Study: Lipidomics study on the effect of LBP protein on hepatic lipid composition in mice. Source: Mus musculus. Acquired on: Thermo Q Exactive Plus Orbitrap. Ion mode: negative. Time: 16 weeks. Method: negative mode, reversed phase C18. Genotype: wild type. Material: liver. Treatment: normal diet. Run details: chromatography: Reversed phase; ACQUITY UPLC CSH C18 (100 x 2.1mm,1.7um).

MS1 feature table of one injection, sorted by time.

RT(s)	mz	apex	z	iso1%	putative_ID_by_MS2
773	654.556	4.1e5	-	-
775	446.903	4.4e5	-	-
781	845.671	3.3e6	1	55	C46H93N2O6P [M+HCOO]-
781	913.659	8.9e5	1	53
781	981.646	4.6e5	1	54
795	760.507	9.7e5	1	44
795	678.601	4.8e5	1	42
800	276.797	5.9e5	-	-
800	734.492	5.9e5	1	50
804	514.890	3.9e5	-	-
804	842.668	3.8e5	1	59	C48H92NO10-
812	859.686	1.3e7	1	56
812	849.658	4.7e5	1	51
812	917.644	4.2e5	1	39
813	927.674	3.3e6	1	56
813	995.661	1.5e6	1	55
813	1063.648	8.6e5	1	49
813	1131.634	4.2e5	1	55
826	774.523	1.0e7	1	46
826	692.616	9.5e6	1	47	C43H82NO5-
826	682.587	4.8e6	1	49
826	709.606	1.8e6	1	47
827	588.895	4.3e5	-	-
828	310.929	3.7e5	-	-
831	748.507	8.3e6	1	47
831	666.601	7.8e6	1	44	C41H80NO5-
831	656.572	4.0e6	1	44
831	384.933	8.9e5	-	-
831	452.920	8.2e5	1	10
831	394.888	7.4e5	-	-
832	316.946	1.0e6	-	-
832	520.907	6.0e5	-	-
834	856.684	1.2e6	1	54	C49H94NO10-
834	846.655	5.4e5	1	43
834	938.591	3.9e5	1	51
838	774.523	1.0e6	1	49
838	682.588	3.7e5	-	-
842	248.959	9.2e5	-	-
849	776.539	5.1e5	1	50
853	750.523	5.4e5	1	42
861	762.523	2.7e6	1	44
861	680.616	1.8e6	1	44	C42H82NO5-
861	670.588	9.0e5	1	47
861	697.606	4.2e5	1	36
889	776.538	9.7e6	1	48
889	694.632	7.2e6	1	49	C43H84NO5-
889	684.603	4.0e6	1	47
889	711.622	1.3e6	1	46
890	306.917	3.7e5	-	-
907	778.554	4.3e5	1	51
920	1421.941	6.4e5	1	83
924	1447.956	3.5e6	1	92
924	1469.938	1.2e6	1	82
924	1537.925	3.8e5	1	86
942	1423.956	3.5e5	1	87
945	1449.972	2.0e6	1	85
945	1471.953	6.8e5	1	84
961	1451.987	7.8e5	1	86
1008	262.878	4.5e5	-	-
1023	211.881	7.6e5	-	-
1024	293.174	5.0e5	1	20	C17H25O4-
1025	276.797	3.5e6	-	-
1025	262.878	8.0e5	-	-
1025	248.971	5.7e5	-	-
1027	316.737	6.3e5	-	-
1027	349.872	5.4e5	-	-
1054	444.640	2.5e6	-	-
1054	446.637	1.4e6	1	15
1085	352.705	8.2e5	-	-
1085	354.702	7.0e5	-	-
1085	356.700	4.6e5	-	-
1085	262.767	3.9e5	-	-
1130	265.146	2.6e6	-	-
1135	492.106	5.5e5	1	28
1136	289.742	3.9e5	-	-
1137	471.615	6.5e5	-	-
1137	381.677	4.4e5	-	-
1137	216.995	4.3e5	-	-
1137	563.550	3.6e5	-	-
1140	379.680	6.9e5	-	-
1140	494.103	5.8e5	1	25
1140	287.745	4.1e5	-	-
1150	249.976	1.8e6	-	-
1177	235.924	9.6e5	-	-
1177	239.948	4.8e5	-	-
1199	444.640	1.6e6	-	-
1199	380.712	1.6e6	-	-
1199	446.637	9.7e5	-	-
1199	448.636	6.4e5	-	-
1200	333.133	3.5e5	-	-
1219	231.930	1.1e6	-	-
1222	299.917	4.7e5	1	14
1224	588.688	4.5e5	-	-
1226	435.891	7.3e5	1	18
1226	306.917	6.2e5	-	-
1226	374.904	4.8e5	-	-
1226	439.886	4.1e5	-	-
1227	367.904	9.9e5	-	-
1227	510.878	7.2e5	1	10
1227	442.891	6.1e5	-	-
1227	387.112	3.5e5	1	19
1230	578.866	6.7e5	1	8
1230	503.878	6.3e5	1	21
1231	571.866	4.3e5	-	-
1231	714.840	4.3e5	-	-
1234	782.827	3.6e5	-	-
1235	646.853	4.7e5	-	-
1237	452.920	5.2e6	1	8
1237	520.907	4.9e6	1	9
1237	588.895	4.6e6	1	10
1237	316.946	4.5e6	-	-
1237	248.959	3.3e6	1	5
1237	656.882	2.8e6	1	12
1237	792.856	1.4e6	1	15
1237	860.843	8.3e5	1	17
1238	928.831	5.3e5	1	16
1240	384.933	4.0e6	1	7
1240	724.869	2.1e6	1	13
1240	536.881	8.5e5	-	-
1240	604.869	8.0e5	-	-
1240	672.856	6.6e5	-	-
1240	740.843	5.8e5	1	23
1240	718.852	5.6e5	-	-
1240	808.830	4.8e5	-	-
1241	468.894	6.7e5	-	-
1241	666.837	5.9e5	1	15
1241	734.825	4.6e5	1	28
1242	598.850	6.6e5	1	15
1245	786.839	3.6e5	-	-
1246	514.890	8.7e5	1	13
1246	582.878	7.8e5	1	12
1246	530.863	7.2e5	-	-
1246	650.865	5.8e5	1	20
1248	394.888	1.7e6	-	-
1248	362.939	6.9e5	1	17
1248	462.876	6.7e5	-	-
1248	326.901	5.9e5	1	6
1249	294.951	3.9e5	-	-
1249	400.907	3.6e5	-	-
1253	226.964	3.6e5	1	16
